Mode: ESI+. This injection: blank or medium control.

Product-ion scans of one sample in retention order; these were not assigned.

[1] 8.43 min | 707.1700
strong (>30%): 707.1697
medium (5-30%): 227.0319 373.1012 674.0391
weak (<5%): 182.8665 203.0569 225.0511 269.9976 296.9247 341.0712 357.0600 357.1151 372.1027 403.1690 409.2436 432.0811 465.2411 644.0198

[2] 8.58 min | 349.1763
strong (>30%): 192.1086 223.1444 225.1274 233.9660 291.1935 307.0837 333.1720

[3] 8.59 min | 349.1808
strong (>30%): 349.1831
medium (5-30%): 98.9857 125.0940 131.0854 161.0181 162.1044 180.8732 260.0468 291.1551 326.8727 331.0600

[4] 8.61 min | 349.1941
strong (>30%): 196.0679 283.0035 289.0263 320.2609

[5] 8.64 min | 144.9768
strong (>30%): 121.9653
medium (5-30%): 102.0670 123.9611 131.9611 144.9766

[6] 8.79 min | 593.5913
strong (>30%): 310.3100
medium (5-30%): 172.0863 201.0301 202.0725 219.0592 258.8886 282.2691 293.2994 308.2950 309.3239 310.3439 311.3106 327.3370 328.3362 360.6715 397.1736 409.2328 590.5623

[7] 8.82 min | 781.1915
strong (>30%): 781.1895
medium (5-30%): 117.0874 212.1444 228.0312 281.1255 299.0547 300.0572 301.0362 355.0775 356.0737 357.0709 372.0926 373.1077 429.0927 446.1209 447.1270 636.5625 695.4796

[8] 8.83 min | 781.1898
strong (>30%): 781.1873
medium (5-30%): 108.0854 154.8419 167.0511 190.8990 223.0646 299.0719 355.0667 356.0738 357.0734 357.2083 371.1064 372.1027 373.0995 396.0677 442.1341 446.1288
weak (<5%): 274.9468

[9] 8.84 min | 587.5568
strong (>30%): 117.0971 133.9775 155.0995 171.0230 246.9212 249.1574 280.0099 304.9663 311.1556 325.0445 337.1080 419.1920 439.2255 516.1218 531.2366 557.9929 573.8932

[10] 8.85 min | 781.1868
strong (>30%): 781.1837
medium (5-30%): 215.0483 219.2112 250.2109 299.0539 300.0817 356.0742 359.0096 371.0981 373.1178 385.0309 445.0090 492.3365 521.1233 611.0239 721.0531 764.5622 778.1901

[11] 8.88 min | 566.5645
strong (>30%): 282.2796 299.3075 309.3267 310.3103 327.3367 566.5699
medium (5-30%): 281.2923 283.2838 311.3156 328.3406
weak (<5%): 81.0698 300.3112 301.3112 312.3139 342.7760 548.5513

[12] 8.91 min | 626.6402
strong (>30%): 623.0321 624.0349
medium (5-30%): 190.9020 243.9370 541.0086
weak (<5%): 167.9432 182.9687 227.9175 270.9345 290.9258 308.8447 332.9602 352.9638 373.9599 394.9630 412.9945 622.0380 625.0234

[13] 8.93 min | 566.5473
strong (>30%): 282.2784 310.3104
medium (5-30%): 281.2924 283.2847 299.3072 309.3273 311.3132 327.3380
weak (<5%): 282.2168 284.2847 300.3067 328.3375

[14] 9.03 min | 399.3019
strong (>30%): 399.3068
medium (5-30%): 93.0723 98.9848 149.9843 191.0258 204.9890 228.9938 245.9357 251.0869 295.1670 331.1936 359.9987 377.9951 397.2214 397.3419

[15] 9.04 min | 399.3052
strong (>30%): 399.3044
medium (5-30%): 80.9476 115.9607 117.9722 137.0520 182.9728 190.9026 225.0542 239.0866 306.9803 314.9871 325.8385 349.0789 351.8321 352.9006 357.9940 359.2540 373.9681

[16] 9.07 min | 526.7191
strong (>30%): 190.8997 208.9137
medium (5-30%): 123.0788 139.0783 176.9951 192.9070 221.1053 284.8147 292.9042 302.8947 324.8220 326.9992 339.1220 358.8116 362.0095 455.0294 505.4659 507.5142

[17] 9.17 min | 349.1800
strong (>30%): 349.1833
medium (5-30%): 83.0139 347.1834
weak (<5%): 160.0950 182.9483 236.1364 331.1411 343.9569

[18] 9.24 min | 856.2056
strong (>30%): 349.1321 856.2029
medium (5-30%): 124.0849 137.0535 190.9030 196.0749 227.0382 349.1731 358.8294 429.7766 516.7142 626.6157 686.9620 691.8150 693.0906 759.6760 810.9023 853.2448

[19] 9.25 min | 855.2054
strong (>30%): 855.2092
medium (5-30%): 118.9708 166.1334 175.1363 190.8971 215.1512 268.9964 285.0136 299.0456 355.0721 356.0161 356.0692 357.0783 359.0312 371.1003 431.0884 447.1193 502.0326

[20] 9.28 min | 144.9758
strong (>30%): 121.9660
medium (5-30%): 123.9734 131.9623
weak (<5%): 103.9548 123.9575 133.9668

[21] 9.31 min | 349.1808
strong (>30%): 349.1851
weak (<5%): 90.9778 172.1400 206.9996 237.1163 291.0602 306.1482 307.0888 324.2175 346.9704 347.1811

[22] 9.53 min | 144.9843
strong (>30%): 121.9659
medium (5-30%): 88.0732 122.9668 123.9628 131.9594 144.9846
weak (<5%): 132.9673

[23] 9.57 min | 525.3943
strong (>30%): 190.9033
medium (5-30%): 101.0716 113.0008 180.0649 187.0611 191.0647 191.8940 261.1312 284.9812 293.1792 342.7778 357.1510 363.2897 423.2042 441.2113 447.1515 473.9681 525.3902

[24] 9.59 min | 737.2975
strong (>30%): 569.3809 570.3911
medium (5-30%): 173.0750 188.1114 230.1271 233.1418 384.7751 386.1850 391.8777 450.1750 457.2584 458.2397 495.0512 510.2295 569.3102 570.4753 582.3843 610.3979

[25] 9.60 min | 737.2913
strong (>30%): 569.3828
medium (5-30%): 163.0928 165.0555 181.9552 191.0756 248.9624 269.1061 284.8182 292.3049 323.9142 522.9432 568.6388 570.3793 571.3899 571.8781 590.2347 705.0241
weak (<5%): 571.0474

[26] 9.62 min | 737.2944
strong (>30%): 569.3811
medium (5-30%): 165.0562 344.8655 381.1532 403.0036 563.8760 568.3140 570.3951 570.4424 573.3042 648.8941 735.4941
weak (<5%): 375.0481 401.1753 505.0464 611.3943 706.9747 735.6240

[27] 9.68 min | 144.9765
strong (>30%): 121.9653
medium (5-30%): 123.9630 131.9596
weak (<5%): 85.0756 100.0376 103.9572 115.9652 119.9675 133.9725

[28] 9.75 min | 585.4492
strong (>30%): 585.4503
medium (5-30%): 125.9936 190.8933 221.1036 248.8625 249.9039 280.2601 283.0457 329.0650 343.1164 345.7993 416.7497 420.0925 454.2752 530.3884 558.0565 583.2997 583.3464

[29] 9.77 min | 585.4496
strong (>30%): 585.4493
medium (5-30%): 190.9016
weak (<5%): 80.9491 206.9118 226.0819 226.9602 245.0844 249.0715 350.2113 401.2385 416.9230 417.2039 420.3121 455.1542 530.3907 551.4407 582.4281 583.4754

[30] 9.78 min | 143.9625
strong (>30%): 121.9657
medium (5-30%): 131.9647 132.9662
weak (<5%): 74.9373 88.0631 117.9784

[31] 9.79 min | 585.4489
strong (>30%): 585.4484
medium (5-30%): 248.8640
weak (<5%): 80.9480 182.0797 190.8998 254.0403 257.0989 261.1201 263.1297 273.0408 317.9518 327.1416 414.6747 416.9960 417.9930 530.3940 531.3926 533.5465

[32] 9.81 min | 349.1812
strong (>30%): 349.1818
weak (<5%): 123.0788 151.0960 282.9706 312.1848 325.0871 347.0202 347.2039

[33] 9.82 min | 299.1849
strong (>30%): 299.1810
medium (5-30%): 195.1183 201.0944 283.1759 297.2125
weak (<5%): 231.0633 243.2075 253.1801 255.1900

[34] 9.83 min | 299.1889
strong (>30%): 154.0841 161.0181 167.9906 195.0992 196.9856 239.0250 243.0812 253.1755 283.1794 297.1671 297.2454

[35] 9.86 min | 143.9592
strong (>30%): 121.9641
medium (5-30%): 114.9566 116.9661 131.9632
weak (<5%): 115.9635 132.9664 133.9759

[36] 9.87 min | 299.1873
strong (>30%): 299.1854
medium (5-30%): 90.9777 129.9918 175.1059 210.8808 233.9004 239.1458 256.2570 257.9680 297.2336
weak (<5%): 184.8020 191.0328 226.1376 253.1757 297.1366

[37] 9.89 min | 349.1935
strong (>30%): 347.1695 347.2039
medium (5-30%): 156.0472 180.1297 215.0227 218.8898 235.0226 265.0300 320.1819 331.1832 346.0507 346.3741

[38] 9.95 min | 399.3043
strong (>30%): 399.3064
medium (5-30%): 115.9660 148.9632 151.9811 165.0143 176.9870 184.8969 193.1020 197.0790 217.0808 229.9225 231.0661 275.0616 285.0209 367.0101 367.9878 379.0067 381.2285

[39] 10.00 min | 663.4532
strong (>30%): 439.2062 495.2640 551.3312 552.3352 607.3920 663.4567
medium (5-30%): 124.1196 227.0529 327.0800 383.1417 383.1855 440.2056 441.2101 445.8751 496.2648 552.3012 571.7438 660.4493

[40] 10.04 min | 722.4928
strong (>30%): 685.4361 686.4396
medium (5-30%): 439.2000 495.2693 551.3248 607.3934 608.3997 663.4550 664.4558
weak (<5%): 383.1418 496.2720 552.3339 609.4025 665.4683 685.3406 685.5277 687.4432

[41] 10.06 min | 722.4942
strong (>30%): 685.4388
medium (5-30%): 439.2094 495.2627 551.3307 607.3954 663.4518 686.4419
weak (<5%): 327.0782 383.1505 496.2554 552.3321 608.3895 663.5129 664.3981 664.4536 687.4418

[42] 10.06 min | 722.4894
strong (>30%): 685.4341
medium (5-30%): 495.2736 551.3336 552.3419 663.4515 664.4601 686.4435
weak (<5%): 439.2016 496.2681 607.3979 608.3989 686.3600 687.4474

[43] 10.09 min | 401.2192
strong (>30%): 352.6848 353.1785 399.3098
medium (5-30%): 115.9638 117.9631 264.0236 353.6728 354.1807 357.9958 360.2021 360.6982 366.0164 368.0024 377.0005 377.9961 378.9950 390.7161 399.2230

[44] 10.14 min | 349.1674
strong (>30%): 111.0894 149.0980 191.0287 223.1073 233.0824 303.1403 327.0549 347.1715

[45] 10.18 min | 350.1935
strong (>30%): 152.9953 170.0958 209.0704 217.0028 222.9899 223.0966 227.0241 259.1324 289.1370 293.1380 322.9244 334.2112 348.1692 348.3037

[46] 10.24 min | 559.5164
strong (>30%): 559.5202
medium (5-30%): 80.9482 90.9776 130.9897 158.9616 195.0906 220.0379 249.1265 297.0837 321.2128 330.0656 330.7492 337.1711 383.0309 389.2309 392.9861 493.0249 557.2892

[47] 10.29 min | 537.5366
strong (>30%): 282.2806 299.3014 537.5379
medium (5-30%): 132.9893 181.0178 183.0605 197.8878 208.8924 281.3030 283.2762 284.2651 301.0766 305.1364 364.9547 444.8067 477.2119 489.8102 495.0024

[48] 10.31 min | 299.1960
strong (>30%): 129.9939 132.9886 168.8920 178.0979 253.1867 283.1704 297.2712

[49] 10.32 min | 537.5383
strong (>30%): 282.2800 537.5360
medium (5-30%): 281.2935 283.2830 299.3021 489.8015 535.3334
weak (<5%): 111.1152 123.0469 168.0359 179.0688 204.0518 261.1298 300.3134 305.2437 349.0996 371.1535 371.9979

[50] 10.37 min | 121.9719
strong (>30%): 121.9654
medium (5-30%): 122.0742

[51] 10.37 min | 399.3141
strong (>30%): 399.3105
medium (5-30%): 80.9462 135.0413 165.0027 208.9112 211.0890 222.0115 247.9311 270.9724 275.9471 331.0086 332.9633 340.9962 352.8893 378.0000 387.0078 388.0086 397.3236

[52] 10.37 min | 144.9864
strong (>30%): 121.9662
medium (5-30%): 131.9622 134.9622
weak (<5%): 121.9422 122.9659 123.9636

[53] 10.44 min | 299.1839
strong (>30%): 299.1823
medium (5-30%): 120.9829 140.1063 186.2141 232.9596 241.1292 265.1270 283.1775
weak (<5%): 190.8992 297.1640
